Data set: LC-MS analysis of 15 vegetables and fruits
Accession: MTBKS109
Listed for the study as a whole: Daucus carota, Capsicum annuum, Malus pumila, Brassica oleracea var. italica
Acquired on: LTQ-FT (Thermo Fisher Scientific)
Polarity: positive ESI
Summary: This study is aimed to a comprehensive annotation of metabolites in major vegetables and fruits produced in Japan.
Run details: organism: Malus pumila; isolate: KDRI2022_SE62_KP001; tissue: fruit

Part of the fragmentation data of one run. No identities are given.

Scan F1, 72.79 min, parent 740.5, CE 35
599.5:100

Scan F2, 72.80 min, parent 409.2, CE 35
133.3:3
137.1:5
177.1:3
209.0:4
223.3:3
235.7:4
237.1:4
244.9:6
251.2:3
265.1:3
279.2:4
289.2:100
290.2:5
293.2:4
294.3:3
307.1:4
309.5:3
314.5:4
318.1:4
320.9:8
321.5:3
323.2:9
344.0:4
347.1:3
349.3:20
350.3:3
351.3:12
360.4:4
363.4:6
373.3:6
379.3:8
388.4:3
389.5:9
390.4:92
391.3:73
392.6:4

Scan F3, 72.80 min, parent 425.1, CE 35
139.2:14
178.5:11
193.0:11
221.3:14
237.1:15
239.1:16
240.5:8
251.3:8
263.2:12
265.2:17
267.0:8
271.1:7
273.4:12
277.2:8
281.2:12
293.2:20
295.1:13
307.2:16
309.2:16
310.9:16
323.4:9
334.2:12
335.2:8
337.3:7
350.6:11
351.2:30
363.4:12
364.3:18
365.3:65
366.2:9
367.3:18
380.6:9
389.2:28
396.6:9
406.2:53
407.3:100

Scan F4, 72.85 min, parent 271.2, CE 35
76.9:5
82.9:4
96.7:3
107.0:3
108.9:5
110.9:9
123.0:6
129.0:3
136.9:3
142.9:12
147.0:6
157.0:11
167.2:3
169.0:12
170.9:4
180.9:4
181.7:3
182.8:2
189.2:6
193.1:8
197.0:4
198.7:4
207.1:5
211.1:6
212.9:5
215.0:3
217.2:3
229.1:5
230.2:5
235.0:14
241.0:3
242.2:3
243.2:2
247.5:3
253.1:100
271.3:4

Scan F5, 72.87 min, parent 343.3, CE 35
247.2:2
307.3:3
324.3:2
325.3:100

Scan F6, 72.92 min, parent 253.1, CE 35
111.0:2
129.0:9
129.9:6
133.1:2
151.0:100
152.0:88
153.0:6
155.0:5
166.0:3
167.1:5
170.2:2
183.0:6
184.1:2
186.1:6
196.0:2
197.6:5
198.3:8
225.2:4
226.0:18
236.0:5
238.2:4
239.2:34
253.0:22

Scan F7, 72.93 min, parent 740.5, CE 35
599.5:100
600.6:50

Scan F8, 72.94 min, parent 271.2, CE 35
76.8:5
92.8:8
123.2:9
124.1:4
141.1:10
143.0:18
146.9:11
155.0:5
156.8:4
158.1:5
168.9:4
171.1:11
173.0:6
175.2:6
184.9:8
193.2:7
197.1:9
201.0:4
211.1:10
212.4:4
215.0:5
217.2:3
221.1:16
222.0:7
225.0:13
226.0:17
227.0:8
229.0:9
230.1:16
235.1:11
241.1:7
243.3:9
253.2:100
254.1:10
256.1:5
271.3:8

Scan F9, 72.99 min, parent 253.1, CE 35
104.1:2
107.9:2
116.1:3
128.8:13
129.9:19
142.1:4
142.8:3
151.0:100
152.0:99
153.0:8
155.0:3
167.0:7
168.0:5
170.2:4
177.9:5
179.0:3
180.2:5
185.9:5
193.7:3
194.7:2
198.0:14
208.0:2
211.0:6
212.0:3
225.9:34
235.8:3
237.0:2
239.1:34
253.1:10

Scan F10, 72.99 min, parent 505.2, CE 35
225.2:35
235.2:69
239.0:28
285.0:32
290.9:25
301.4:25
310.4:43
311.2:24
318.3:25
333.2:45
339.3:23
340.9:35
342.1:28
345.0:100
357.2:38
358.9:34
363.2:33
385.3:30
399.4:22
404.3:20
409.2:23
415.3:28
417.4:55
429.5:23
431.1:69
442.2:22
445.4:52
456.1:18
459.5:23
461.4:31
465.6:32
471.3:17
475.6:19
486.7:41
487.7:59
496.6:21

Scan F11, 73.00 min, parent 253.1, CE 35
80.3:6
104.2:5
105.8:3
108.7:5
120.0:5
128.9:3
130.0:30
131.0:3
135.0:5
151.1:36
152.0:47
153.0:100
154.1:9
166.0:4
167.0:4
171.2:4
179.3:12
181.2:15
183.2:6
185.2:4
187.0:3
188.9:2
194.9:3
198.1:7
199.2:2
210.8:6
212.3:6
213.0:13
225.1:2
227.3:12
228.3:3
236.1:2
237.1:9
240.0:38

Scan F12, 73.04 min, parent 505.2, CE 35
207.0:22
211.0:11
230.9:14
253.1:53
254.9:29
266.8:12
271.2:37
280.3:13
286.9:15
290.9:19
297.3:36
311.1:16
315.5:10
325.2:15
333.3:18
344.9:20
357.1:10
361.2:23
363.2:12
364.9:15
369.0:12
371.0:13
391.3:18
401.1:23
405.6:16
417.5:20
431.3:13
433.2:14
442.0:12
445.5:11
447.5:66
455.8:11
461.6:22
469.2:34
487.4:100
488.2:12

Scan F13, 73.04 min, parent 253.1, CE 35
92.8:3
94.8:3
103.0:5
103.8:7
128.9:11
130.0:24
131.0:4
138.9:4
141.0:5
151.0:42
151.9:84
153.0:100
154.0:5
154.9:3
160.0:6
168.8:11
170.5:7
171.2:5
177.0:3
181.2:5
187.2:5
195.3:4
197.2:7
198.0:3
199.1:5
212.0:7
213.2:5
225.3:4
226.3:6
227.1:12
228.3:3
237.1:18
239.4:15
240.2:35
241.0:3
253.0:3

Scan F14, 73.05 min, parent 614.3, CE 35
193.0:12
235.3:20
251.5:29
258.5:17
265.2:11
266.2:11
339.0:13
359.1:17
361.3:25
361.9:15
406.4:12
419.4:21
423.3:21
429.5:15
452.4:27
465.2:12
466.5:13
471.0:16
478.5:20
484.3:19
487.5:97
488.4:11
492.3:15
512.5:20
529.6:13
537.9:22
554.5:13
570.0:15
578.5:17
582.4:24
590.5:19
593.0:19
595.1:11
595.8:72
596.7:100
598.6:24

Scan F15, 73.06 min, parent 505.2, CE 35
162.1:21
172.1:16
196.2:16
212.9:15
231.2:22
238.2:31
251.2:28
253.2:94
254.1:100
254.9:51
265.0:12
271.1:24
329.2:20
358.4:17
367.9:17
401.5:13
404.4:13
412.4:32
417.4:14
423.8:29
434.3:17
441.1:43
443.8:17
445.3:26
447.5:34
449.3:15
451.5:15
470.3:29
475.2:32
477.4:13
478.2:23
487.4:72
488.2:58
489.5:25
497.1:35
505.2:22

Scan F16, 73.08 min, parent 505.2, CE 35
158.0:19
193.2:27
209.1:16
211.0:17
231.2:20
251.0:15
253.2:66
255.0:17
271.1:83
283.0:14
285.2:22
287.4:38
289.1:15
299.5:17
307.4:20
313.2:25
333.5:17
341.2:16
342.4:14
345.3:14
348.1:27
357.0:54
377.3:21
383.5:19
401.5:19
415.3:18
417.5:45
419.1:21
431.2:100
441.2:15
447.3:71
459.2:37
461.4:19
463.6:22
467.6:29
487.5:71

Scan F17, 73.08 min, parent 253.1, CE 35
104.0:4
104.8:2
129.0:6
130.0:13
130.9:5
150.9:39
152.0:81
153.0:100
154.1:5
157.1:2
168.1:5
169.2:4
180.1:3
181.1:2
184.8:3
187.0:5
194.9:4
197.1:4
198.0:3
199.1:7
219.2:3
225.1:2
226.1:3
227.0:6
236.5:2
237.2:6
239.4:12
240.2:21

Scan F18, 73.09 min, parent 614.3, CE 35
239.3:17
254.3:11
257.2:11
271.0:14
272.1:18
285.0:11
305.4:15
306.7:10
307.5:19
311.0:20
315.0:14
335.2:9
343.6:48
344.2:34
357.2:11
360.9:40
362.1:15
371.8:16
382.2:10
411.0:9
437.3:13
454.3:29
465.2:12
482.5:10
487.4:32
488.2:20
523.4:10
554.3:21
556.2:18
569.2:17
571.4:10
573.2:36
580.3:28
587.3:17
595.9:78
597.2:100

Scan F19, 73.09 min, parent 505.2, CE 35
156.1:14
175.2:15
253.2:100
254.2:82
266.3:20
267.1:12
285.1:12
299.4:24
311.4:22
313.0:23
332.9:19
361.4:25
365.0:10
376.2:15
379.7:9
389.3:14
405.9:16
417.5:39
418.4:18
423.5:14
442.2:17
443.5:18
445.5:20
447.2:34
457.2:11
458.3:21
459.3:10
469.9:14
471.2:19
475.4:14
478.7:10
487.3:42
488.4:68
489.5:15
490.4:9
495.6:29

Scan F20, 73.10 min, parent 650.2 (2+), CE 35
398.1:7
524.1:100

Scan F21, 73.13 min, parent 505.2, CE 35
164.9:6
253.2:94
254.1:100
255.2:6
300.3:4
301.2:4
305.2:8
309.4:4
311.0:5
313.0:5
327.2:3
336.2:5
363.7:3
377.3:3
379.1:6
386.2:4
390.1:3
392.4:6
400.4:5
404.4:4
429.5:4
444.5:3
445.3:6
447.7:12
450.1:3
456.5:4
460.0:11
460.8:7
462.1:12
468.6:6
471.4:3
475.7:6
477.0:3
487.3:30
488.3:10
489.4:12

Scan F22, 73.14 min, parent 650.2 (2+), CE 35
398.1:5
524.1:100
524.7:5

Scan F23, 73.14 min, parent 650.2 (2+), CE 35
398.1:9
524.1:100

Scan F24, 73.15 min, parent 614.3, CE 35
211.0:7
225.2:6
228.2:5
253.1:19
267.2:5
307.5:8
309.3:5
311.1:6
316.2:6
343.0:5
344.1:50
345.2:8
352.6:6
361.9:24
379.1:7
423.7:8
427.5:13
454.7:8
466.3:5
486.7:32
487.9:20
496.6:18
500.5:7
508.2:6
535.4:5
540.7:12
552.8:13
554.3:12
567.7:7
568.7:12
573.0:8
580.5:6
596.0:100
597.3:8
599.1:13
614.1:5

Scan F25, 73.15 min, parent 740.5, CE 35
599.5:100

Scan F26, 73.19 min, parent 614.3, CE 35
253.1:28
280.0:6
306.4:10
318.0:14
326.2:8
331.6:15
344.2:41
349.5:13
357.3:7
361.4:28
362.1:8
367.3:7
384.0:16
393.1:8
395.8:15
438.5:10
466.7:12
479.2:8
487.4:47
488.2:9
517.5:6
524.6:28
537.4:10
539.8:7
554.2:21
556.9:6
565.4:6
568.0:21
568.8:19
573.3:16
583.0:7
592.3:10
595.7:100
596.8:25
599.3:15
605.2:11

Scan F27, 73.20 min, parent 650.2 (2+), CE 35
398.1:11
524.1:100

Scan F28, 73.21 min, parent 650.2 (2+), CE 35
398.0:5
524.1:100
524.8:9

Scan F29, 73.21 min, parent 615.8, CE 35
197.3:26
237.4:29
238.6:17
253.1:47
269.1:31
281.3:24
283.2:28
290.0:32
293.0:16
295.3:40
298.3:15
311.0:49
327.3:22
351.3:45
353.3:23
361.5:14
363.1:91
367.3:18
377.2:24
391.3:16
396.5:15
397.3:19
409.3:24
426.3:17
453.5:17
465.6:21
471.5:15
490.1:21
499.4:16
554.0:16
555.6:36
569.0:40
581.5:30
597.3:100
598.3:25
606.7:20

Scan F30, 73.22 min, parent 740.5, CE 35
599.5:100
